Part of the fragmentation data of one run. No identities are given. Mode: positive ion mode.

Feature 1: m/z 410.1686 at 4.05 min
```
  79.0240=2
  103.0268=14
  105.0425=5
  107.0222=11
  121.0383=2
  131.0247=8
  133.0767=1
  135.0568=3
  137.0359=2
  149.0374=2
  247.0856=3
  261.1025=1
  262.1093=59
  263.1121=13
  274.1081=2
  293.1278=2
  325.0975=1
  343.1075=1
  407.2009=1
  407.2278=1
  408.2477=2
  410.1684=100
```

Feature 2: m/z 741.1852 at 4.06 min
```
  119.0235=5
  147.0213=100
  148.0244=11
  165.0334=4
  287.0433=24
  288.0455=4
```

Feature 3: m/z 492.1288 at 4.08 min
```
  122.0350=52
  135.0564=10
  140.0473=100
  141.0508=10
  144.0579=8
  168.0445=27
  232.0481=21
  233.0637=7
  260.0544=7
  261.0621=11
  340.1089=9
  358.1215=16
  368.1048=7
  382.1207=12
  386.0795=10
  386.1145=14
  400.1323=26
  401.1377=7
  410.1169=11
  413.1038=10
  428.1279=46
  429.1312=10
```

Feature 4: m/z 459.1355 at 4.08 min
```
  105.0429=38
  107.0588=19
  111.0537=19
  121.0763=17
  135.0565=31
  137.0363=25
  144.0590=19
  159.0951=20
  161.0751=21
  161.1107=19
  173.1123=18
  189.0720=48
  196.9814=22
  199.0531=24
  261.0619=17
  280.0619=51
  282.0595=18
  356.1057=17
  423.2843=21
  427.1208=100
  428.1237=24
  429.1186=36
```

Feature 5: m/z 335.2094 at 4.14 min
```
  91.0254=16
  95.0569=20
  105.0423=27
  107.0586=16
  109.0742=15
  119.0594=21
  121.0756=24
  131.0625=18
  135.0551=14
  145.0793=22
  147.0577=24
  147.0950=28
  149.0736=33
  151.0903=19
  161.1106=16
  173.1120=23
  243.1932=15
  287.1889=17
  315.1834=14
  317.1995=28
  333.1671=21
  335.2097=100
```

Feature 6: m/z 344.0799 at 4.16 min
```
  72.0494=3
  196.9818=38
  197.9850=4
  198.9791=11
  212.9780=7
  266.0444=47
  267.0480=6
  268.0421=14
  312.0523=100
  313.0555=11
  314.0500=28
  315.0535=2
```

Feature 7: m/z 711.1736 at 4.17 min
```
  84.9991=7
  98.9800=2
  115.0131=15
  213.0222=100
  214.0260=11
  334.0349=8
  336.0339=2
  351.2029=2
  363.2064=5
  365.1805=2
  366.0628=3
  367.2366=12
  368.2410=4
  373.1898=8
  374.1952=2
  379.1994=2
  425.1169=23
  426.1208=6
  427.2961=2
  708.4310=2
  709.3755=2
  709.4196=3
```

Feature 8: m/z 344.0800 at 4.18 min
```
  72.0495=5
  196.9818=61
  197.9852=6
  198.9791=17
  211.9939=3
  212.9776=9
  214.9762=3
  266.0447=61
  267.0480=9
  268.0421=18
  312.0524=100
  313.0555=12
  314.0499=29
```

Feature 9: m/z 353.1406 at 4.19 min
```
  105.0430=3
  121.0771=2
  144.0578=57
  145.0620=5
  149.1083=3
  159.0705=4
  161.1110=3
  163.0177=4
  178.0296=16
  179.0341=2
  184.0564=6
  274.0723=2
  292.0847=100
  293.0884=17
  294.0916=2
  304.0859=5
  321.1131=17
  322.1175=4
  351.2064=5
```

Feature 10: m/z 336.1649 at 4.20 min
```
  81.0395=5
  93.0404=4
  103.0266=5
  105.0427=100
  106.0470=12
  107.0589=5
  119.0596=6
  121.0773=5
  131.0611=7
  133.0757=5
  135.0572=6
  144.0575=17
  145.0787=9
  149.1100=5
  159.0946=6
  161.1105=8
  173.1121=5
  192.1561=5
  232.0968=16
  333.2870=6
  334.2931=5
  336.1645=84
```

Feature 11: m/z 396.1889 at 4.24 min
```
  103.0267=5
  105.0428=34
  106.0460=3
  107.0593=3
  120.0316=3
  135.0203=3
  135.0565=100
  136.0595=12
  147.0573=12
  175.0549=5
  189.0730=2
  203.0549=3
  265.0732=3
  351.1751=2
  363.2056=2
  394.2168=2
  394.2668=40
  396.1888=25
```

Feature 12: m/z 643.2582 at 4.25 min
```
  135.0553=8
  147.0211=9
  195.0449=9
  277.2031=16
  281.0880=17
  290.2551=7
  295.2156=7
  299.1007=11
  331.1774=8
  333.1940=19
  335.2093=29
  367.1284=30
  368.1332=8
  385.1404=19
  453.1682=18
  471.1816=17
  539.2094=9
  557.2172=12
  640.3641=11
  640.4087=8
  641.3287=24
  643.2588=100
```

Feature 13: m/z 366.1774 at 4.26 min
```
  79.0239=3
  99.0523=5
  103.0273=6
  105.0429=88
  106.0467=9
  107.0576=2
  109.0747=8
  133.0771=2
  137.0716=2
  147.0579=4
  155.0849=3
  157.0795=2
  175.0557=2
  247.0847=2
  262.1094=16
  263.1120=3
  366.1771=100
```

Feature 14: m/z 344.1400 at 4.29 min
```
  105.0429=12
  120.0317=3
  135.0566=100
  136.0600=10
  150.0693=10
  161.1111=4
  163.0177=11
  189.1086=13
  196.9819=2
  217.1053=3
  235.1169=2
  259.0465=3
  283.0472=2
  301.0598=3
  312.0533=3
  312.1124=96
  313.1152=14
  314.1176=2
```

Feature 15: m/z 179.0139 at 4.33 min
```
  68.9654=3
  78.0130=3
  91.0259=8
  93.0057=14
  103.0297=4
  105.0095=6
  105.0429=3
  107.0225=6
  109.0008=6
  109.0388=4
  119.0606=3
  120.0571=4
  121.0033=8
  131.0615=3
  132.0612=3
  133.0042=5
  135.0174=3
  147.0592=6
  149.0021=16
  161.0749=4
  176.9977=100
  179.0134=14
```

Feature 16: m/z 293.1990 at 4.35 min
```
  79.0233=25
  81.0394=24
  91.0254=27
  93.0410=38
  95.0209=34
  95.0581=36
  105.0429=100
  107.0217=71
  107.0587=48
  117.0437=27
  119.0594=27
  125.0706=24
  131.0611=23
  133.0782=24
  135.0559=24
  137.0723=22
  144.0213=39
  145.0787=25
  147.0938=28
  149.0735=46
  175.0920=25
  231.1582=27
```

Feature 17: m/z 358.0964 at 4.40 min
```
  84.0510=4
  86.0670=6
  196.9817=39
  197.9852=4
  198.9793=11
  211.9938=4
  212.9781=6
  280.0609=37
  281.0643=5
  282.0584=10
  326.0686=100
  327.0720=13
  328.0664=29
  329.0689=3
```

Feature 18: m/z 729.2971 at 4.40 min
```
  155.0481=3
  195.0447=4
  281.0873=15
  282.0913=2
  299.0985=5
  367.1287=18
  368.1321=4
  385.1395=11
  386.1431=2
  453.1691=16
  454.1723=4
  471.1798=10
  472.1843=3
  539.2086=10
  540.2115=3
  557.2195=7
  558.2223=2
  625.2465=7
  626.2495=2
  643.2582=5
  644.2598=2
  729.2968=100
```

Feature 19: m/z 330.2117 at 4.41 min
```
  79.0241=4
  81.0402=2
  93.0414=3
  95.0569=3
  103.0267=6
  105.0428=84
  106.0467=7
  107.0576=3
  109.0735=2
  131.0615=3
  133.0771=2
  147.0936=3
  198.9786=27
  199.9824=2
  213.9908=3
  226.1434=13
  227.1450=3
  240.0954=2
  273.1331=2
  282.0575=7
  328.0664=5
  330.2114=100
```

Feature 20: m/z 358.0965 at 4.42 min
```
  84.0512=8
  86.0670=8
  105.0428=28
  196.9819=60
  197.9855=6
  198.9792=16
  211.9941=6
  212.9781=8
  213.9876=2
  256.1557=6
  280.0612=46
  281.0651=6
  282.0582=11
  326.0688=100
  327.0722=14
  328.0659=28
  329.0694=2
```

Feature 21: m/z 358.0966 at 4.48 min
```
  84.0506=4
  86.0677=6
  105.0418=7
  107.0587=2
  130.0629=3
  135.0556=2
  164.0504=5
  182.0617=6
  196.9817=50
  197.9843=6
  198.9790=13
  212.9783=7
  214.9764=3
  262.0500=3
  280.0604=27
  281.0654=5
  282.0587=6
  326.0685=100
  327.0726=14
  328.0667=25
  338.1647=2
```

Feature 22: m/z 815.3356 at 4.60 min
```
  155.0479=3
  184.0535=2
  281.0875=9
  291.1837=10
  299.1008=2
  309.1935=6
  331.1779=14
  332.1819=2
  363.2075=3
  367.1284=10
  385.1393=5
  453.1687=12
  454.1706=3
  471.1810=8
  507.2597=2
  539.2064=9
  557.2183=6
  625.2471=6
  643.2584=5
  711.2870=5
  729.2994=3
  815.3351=100
```

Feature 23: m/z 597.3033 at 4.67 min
```
  81.0399=3
  95.0575=5
  98.9565=7
  107.0588=2
  109.0742=3
  121.0755=3
  123.0917=3
  133.0776=3
  135.0925=3
  147.0934=2
  149.1104=2
  154.9883=16
  161.1111=2
  173.0004=4
  245.2112=3
  261.0233=5
  263.2225=7
  317.0533=2
  335.0623=5
  337.2642=100
  338.2677=27
  339.2713=3
```

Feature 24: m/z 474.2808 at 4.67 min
```
  105.0433=24
  133.0771=24
  135.0564=50
  145.0782=22
  196.9815=30
  229.1068=28
  236.1342=31
  237.1401=21
  280.0616=100
  281.0663=29
  282.0597=50
  302.1647=66
  303.1664=24
  311.1890=25
  326.0659=21
  339.1861=26
  357.1971=42
  439.1581=93
  440.1615=54
  441.1566=86
  456.2722=55
  474.2824=23
```

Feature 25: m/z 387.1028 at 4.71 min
```
  144.0577=65
  145.0614=7
  196.9811=2
  211.9936=25
  212.9984=2
  213.9916=6
  228.0483=2
  308.0345=2
  326.0475=100
  327.0506=20
  328.0452=32
  329.0478=4
  338.0474=4
  355.0747=18
  356.0794=5
  357.0723=5
```

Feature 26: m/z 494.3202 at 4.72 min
```
  86.0672=4
  104.0796=22
  120.0554=5
  124.9748=6
  184.0539=100
  185.0572=6
  219.1325=4
  236.1340=5
  247.1284=2
  258.0953=2
  311.2469=4
  476.3098=5
  494.3223=14
```

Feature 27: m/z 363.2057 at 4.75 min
```
  105.0446=8
  107.0566=6
  109.0757=9
  119.0585=9
  131.0606=11
  133.0780=8
  135.0581=10
  135.0954=5
  144.0601=5
  147.0554=9
  147.0927=12
  149.0772=5
  149.1105=6
  157.0798=5
  173.1123=5
  301.2062=6
  302.2032=5
  313.1632=6
  331.1791=12
  361.1934=5
  361.2282=11
  363.2052=100
```

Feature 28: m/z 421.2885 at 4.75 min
```
  81.0406=6
  83.0550=4
  95.0573=12
  97.0737=4
  105.0426=3
  107.0587=2
  109.0748=11
  119.0233=7
  123.0922=4
  137.1095=3
  147.0214=100
  148.0252=12
  157.0803=3
  165.0332=23
  166.0372=3
  390.0673=7
```

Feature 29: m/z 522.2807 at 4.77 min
```
  81.0397=4
  88.0100=6
  95.0569=5
  98.9566=6
  106.0231=5
  109.0747=4
  121.0759=4
  123.0916=3
  124.9746=3
  133.0766=3
  135.0924=3
  149.1099=3
  154.9887=11
  161.1116=3
  173.0007=12
  184.0540=100
  185.0575=8
  245.2124=3
  263.2226=8
  337.2643=67
  338.2675=19
  350.2605=9
```

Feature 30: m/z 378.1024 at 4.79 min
```
  105.0427=10
  135.0566=100
  136.0599=9
  150.0693=4
  196.9816=7
  198.9792=2
  346.0745=85
  347.0781=17
  348.0722=27
  349.0751=3
```

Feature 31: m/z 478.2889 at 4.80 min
```
  81.0396=5
  86.0673=5
  95.0569=8
  104.0794=29
  105.0423=4
  107.0580=3
  109.0742=3
  119.0603=3
  121.0761=4
  123.0908=4
  124.9746=7
  133.0777=3
  147.0943=4
  161.1116=4
  175.1276=3
  184.0540=100
  263.2230=3
  299.2473=5
  306.2680=5
  337.2638=61
  338.2679=13
  464.3111=5
```

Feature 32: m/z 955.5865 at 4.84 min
```
  154.9888=2
  184.0537=3
  216.0470=5
  263.2234=5
  306.2673=7
  337.2645=100
  338.2684=23
  339.2707=3
  417.2357=5
  460.2783=28
  461.2818=8
  478.2889=98
  479.2926=27
  480.2945=5
  520.3361=12
  521.3403=4
  542.3204=2
  647.3911=3
```

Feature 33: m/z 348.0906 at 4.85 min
```
  105.0426=29
  106.0465=3
  119.0597=2
  120.0546=11
  121.0751=2
  132.0580=2
  133.0761=3
  135.0555=3
  145.0771=2
  147.0950=4
  159.0937=2
  175.1281=4
  196.9818=29
  197.9835=2
  198.9794=7
  211.9922=4
  269.2126=3
  287.2256=6
  316.0629=100
  317.0666=13
  318.0608=32
  319.0647=4
```

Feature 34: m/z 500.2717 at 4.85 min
```
  88.0101=6
  95.0579=3
  98.9558=5
  123.0907=2
  154.9882=18
  173.0009=7
  236.1353=9
  237.1364=4
  239.2222=6
  313.1714=2
  313.2630=100
  314.2663=20
  315.2674=3
  326.2589=12
  333.2308=10
  334.2354=3
  337.2645=4
  393.2329=5
  457.2280=11
  458.2278=3
  497.2845=4
  497.3645=3
```

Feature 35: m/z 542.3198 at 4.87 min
```
  86.0670=5
  104.0799=37
  105.0827=3
  146.9591=23
  184.0542=10
  281.1383=2
  337.2647=13
  338.2680=4
  439.2165=2
  483.2446=100
  484.2482=28
  485.2522=4
  542.3203=15
```

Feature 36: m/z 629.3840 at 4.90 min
```
  187.0926=29
  188.0966=4
  269.1767=5
  313.1664=3
  315.1846=100
  316.1881=23
  317.1981=8
  325.2028=3
  627.3387=4
```

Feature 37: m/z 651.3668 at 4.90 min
```
  147.0946=11
  236.1327=10
  253.1794=10
  269.1761=13
  271.1943=10
  299.1909=12
  301.2038=10
  315.1862=26
  316.1876=14
  317.2000=23
  318.2025=12
  331.1802=14
  333.1989=11
  335.2091=23
  337.1688=100
  337.2237=18
  338.1727=28
  339.1817=14
  347.2095=40
  349.2248=33
  649.3963=19
  651.3693=15
```

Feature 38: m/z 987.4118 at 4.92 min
```
  155.0481=10
  156.0520=3
  184.0553=2
  241.0922=2
  242.0954=2
  259.1029=2
  367.1275=3
  453.1677=3
  471.1793=2
  520.3384=1
  539.2095=5
  557.2189=4
  625.2438=3
  643.2598=4
  711.2874=4
  729.2955=2
  797.3201=3
  815.3401=2
  883.3599=2
  901.3708=2
  985.5846=2
  987.4113=100
```

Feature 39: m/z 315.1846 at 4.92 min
```
  131.0612=6
  145.0414=5
  147.0580=10
  149.0739=7
  171.0603=8
  175.0913=6
  187.0926=55
  188.0956=6
  196.9818=59
  197.9846=5
  198.9789=18
  199.0924=9
  211.9937=21
  213.1105=10
  213.9904=6
  269.1763=5
  271.1916=7
  282.0766=100
  283.0799=21
  284.0739=36
  285.0768=7
  315.1824=8
```

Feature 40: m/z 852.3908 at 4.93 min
```
  69.0015=10
  129.0300=9
  155.0483=100
  156.0513=11
  184.0547=12
  215.0748=22
  241.0913=11
  259.1037=6
  281.0869=10
  301.1176=13
  327.1341=6
  345.1451=7
  367.1282=11
  427.1520=5
  453.1682=15
  513.1930=9
  539.2076=16
  599.2274=8
  625.2423=9
  711.2885=10
  849.4777=7
  850.5328=7
```

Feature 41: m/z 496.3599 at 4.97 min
```
  144.0790=4
  162.0914=3
  236.1341=100
  237.1373=12
  478.3492=9
  479.3527=3
  496.3602=41
```

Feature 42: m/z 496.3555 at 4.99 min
```
  86.0670=4
  104.0798=24
  124.9749=6
  144.0793=3
  162.0913=2
  184.0541=100
  185.0569=6
  236.1340=99
  237.1374=12
  258.0963=2
  313.2627=5
  337.2643=5
  478.3433=8
  479.3474=3
  496.3555=38
```

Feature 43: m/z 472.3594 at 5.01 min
```
  109.0748=3
  116.0449=3
  133.0779=3
  135.0547=3
  136.9083=4
  144.0797=6
  162.0914=10
  208.1004=28
  209.1045=3
  210.9498=4
  228.9633=4
  236.1339=100
  237.1371=12
  337.1958=7
  337.2642=3
  378.2938=3
  424.3137=3
  454.3489=15
  455.1841=8
  455.3506=5
  470.3439=10
  472.3597=73
```

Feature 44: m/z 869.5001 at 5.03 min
```
  95.0571=3
  98.9564=6
  109.0746=3
  123.0919=3
  135.0928=3
  149.1105=3
  151.1262=3
  154.9885=47
  161.1112=3
  163.1269=3
  165.1425=3
  173.0007=13
  245.2117=18
  246.2152=4
  263.2235=57
  264.2267=11
  337.2646=100
  338.2682=24
  339.2710=3
  417.2344=13
  418.2367=4
  520.3591=5
```

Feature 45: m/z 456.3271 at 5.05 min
```
  81.0397=3
  95.0570=4
  102.0273=13
  109.0743=3
  130.0617=3
  144.0790=6
  148.0743=35
  149.0771=3
  158.0596=9
  176.0716=5
  194.0836=83
  195.0871=7
  236.1338=100
  237.1371=5
  299.2466=3
  318.2687=5
  337.2639=10
  338.2693=3
  364.2761=46
  365.2795=12
  442.3476=20
  456.3270=12
```

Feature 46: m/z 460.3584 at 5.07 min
```
  144.0789=6
  236.1339=100
  237.1372=12
  299.2466=3
  442.3476=16
  443.3509=4
  460.3588=68
```

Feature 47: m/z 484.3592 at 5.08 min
```
  84.0509=20
  102.0276=17
  109.0743=3
  130.0617=54
  131.0637=4
  133.0764=3
  176.1079=36
  177.1105=3
  187.0927=4
  203.0885=4
  222.1171=100
  223.1203=10
  236.1353=5
  313.1689=2
  331.1811=3
  337.2642=6
  340.2836=3
  395.2694=10
  438.3511=8
  439.3561=3
  482.3436=10
  484.3590=46
```

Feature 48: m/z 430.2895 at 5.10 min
```
  105.0427=14
  204.1567=3
  206.1001=2
  224.1122=3
  256.1923=5
  258.1714=6
  274.2036=6
  290.1629=3
  394.2680=3
  412.2783=100
  413.2819=32
  414.2851=5
  430.2893=43
```

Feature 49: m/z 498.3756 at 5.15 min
```
  144.0789=5
  236.1337=100
  237.1370=11
  480.3642=17
  481.3675=5
  498.3755=83
```

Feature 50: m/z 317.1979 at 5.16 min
```
  107.0579=5
  131.0619=5
  133.0781=8
  145.0406=5
  145.0795=6
  147.0591=15
  147.0945=6
  149.0728=10
  155.0641=6
  157.0784=5
  159.0952=5
  161.1110=6
  171.0602=5
  171.0967=5
  173.1105=5
  187.0921=24
  197.1142=8
  213.1079=6
  227.1267=5
  271.1904=8
  315.1839=6
  317.1974=100
```

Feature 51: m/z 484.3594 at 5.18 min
```
  84.0509=26
  85.0547=2
  95.0570=2
  102.0272=15
  130.0618=49
  131.0651=4
  176.1081=36
  177.1112=4
  222.1170=100
  223.1208=12
  236.1338=14
  337.2653=3
  438.3521=13
  439.3559=4
  466.3470=2
  468.3633=2
  484.3591=86
```

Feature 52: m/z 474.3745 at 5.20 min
```
  144.0789=4
  162.0916=3
  236.1338=100
  237.1370=11
  456.3636=10
  457.3674=3
  474.3748=36
```

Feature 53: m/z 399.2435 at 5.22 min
```
  83.0560=9
  98.9563=69
  101.0685=33
  102.0736=2
  107.0581=2
  124.9745=22
  133.0775=3
  135.0574=3
  142.9870=44
  147.0943=2
  159.0971=3
  161.1107=2
  169.0032=2
  171.0575=2
  185.0772=7
  187.0920=7
  199.0542=100
  199.1320=2
  200.0586=8
  243.0851=5
  269.2109=3
  299.1499=16
```

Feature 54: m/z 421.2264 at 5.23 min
```
  105.0423=3
  107.0583=4
  119.0591=4
  121.0757=4
  133.0767=4
  135.0937=3
  141.0639=7
  146.9590=48
  161.1103=3
  164.9724=3
  167.0507=4
  171.0961=3
  173.0764=6
  173.1102=5
  203.0267=9
  221.0383=37
  222.0417=3
  321.1328=63
  322.1362=13
  390.0657=5
  419.2383=3
  421.2257=100
```

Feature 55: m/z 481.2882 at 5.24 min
```
  105.0412=5
  121.0755=5
  133.0757=5
  145.0786=5
  161.1107=5
  165.0710=4
  173.1116=5
  185.0775=7
  187.0175=35
  187.0922=7
  203.0888=5
  222.1186=7
  297.1738=5
  313.1695=17
  315.1853=7
  315.2167=7
  317.2343=100
  318.2372=19
  319.2446=5
  331.1801=6
  479.2804=18
  481.2881=29
```

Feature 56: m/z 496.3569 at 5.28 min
```
  187.0923=2
  236.1340=25
  237.1387=3
  393.2896=15
  394.2939=3
  409.2858=100
  410.2898=23
  411.2920=3
  480.3649=4
  496.3566=18
```

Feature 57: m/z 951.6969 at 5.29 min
```
  135.0919=4
  147.0211=3
  153.0703=3
  175.0918=4
  184.0513=4
  236.1345=5
  283.1930=4
  291.1807=5
  401.2601=15
  409.2871=6
  446.3413=8
  456.3634=6
  474.3748=100
  475.3777=38
  476.3769=9
  487.3367=43
  488.3413=15
  496.3576=28
  497.3602=9
  530.2960=4
  948.5723=6
  949.5699=7
```

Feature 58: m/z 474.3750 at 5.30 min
```
  144.0791=6
  236.1338=100
  237.1374=12
  313.2627=3
  456.3636=15
  457.3670=5
  474.3748=64
```

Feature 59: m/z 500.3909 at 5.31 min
```
  144.0792=4
  162.0905=2
  236.1338=100
  237.1370=11
  482.3797=10
  483.3835=3
  498.3756=7
  500.3911=43
```

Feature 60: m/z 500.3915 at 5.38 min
```
  144.0789=5
  236.1337=100
  237.1371=12
  339.2799=2
  482.3801=19
  483.3832=6
  498.3753=4
  500.3911=91
```

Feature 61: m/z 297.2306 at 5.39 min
```
  67.0221=4
  79.0232=5
  81.0396=14
  83.0553=5
  91.0258=4
  93.0410=7
  95.0574=27
  97.0730=7
  107.0583=10
  109.0746=15
  113.0329=4
  119.0597=4
  121.0762=8
  131.0606=4
  133.0771=6
  135.0930=9
  145.0780=7
  147.0927=5
  169.1380=24
  183.1184=100
  184.1217=8
  251.2220=9
```

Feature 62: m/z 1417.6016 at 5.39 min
```
  155.0481=20
  156.0516=4
  173.0614=2
  241.0917=10
  242.0955=3
  259.1038=3
  327.1336=7
  328.1371=3
  345.1451=4
  346.1500=2
  413.1738=4
  414.1787=2
  431.1855=3
  432.1884=2
  499.2134=2
  517.2245=2
  797.3315=2
  815.3340=1
  883.3622=1
  1413.6465=2
  1414.6459=3
  1417.5989=100
```

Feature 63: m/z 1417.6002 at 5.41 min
```
  155.0483=24
  156.0518=4
  173.0603=3
  241.0920=10
  242.0957=3
  259.1043=4
  327.1335=7
  328.1367=3
  345.1451=4
  346.1492=2
  413.1749=4
  414.1771=2
  431.1850=3
  499.2138=2
  517.2231=2
  625.2485=2
  711.2853=2
  797.3248=2
  815.3368=2
  1413.6444=2
  1414.6481=3
  1417.5991=100
```

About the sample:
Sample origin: Cortinarius cacaocolor
Mass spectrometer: impact HD
Material: mushroom fruiting body tissue
Setting: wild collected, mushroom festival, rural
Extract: methanol
Dataset: Mount Pisgah Mushrooms 2019 Samples
Keywords: Mushrooms, Mount Pisgah
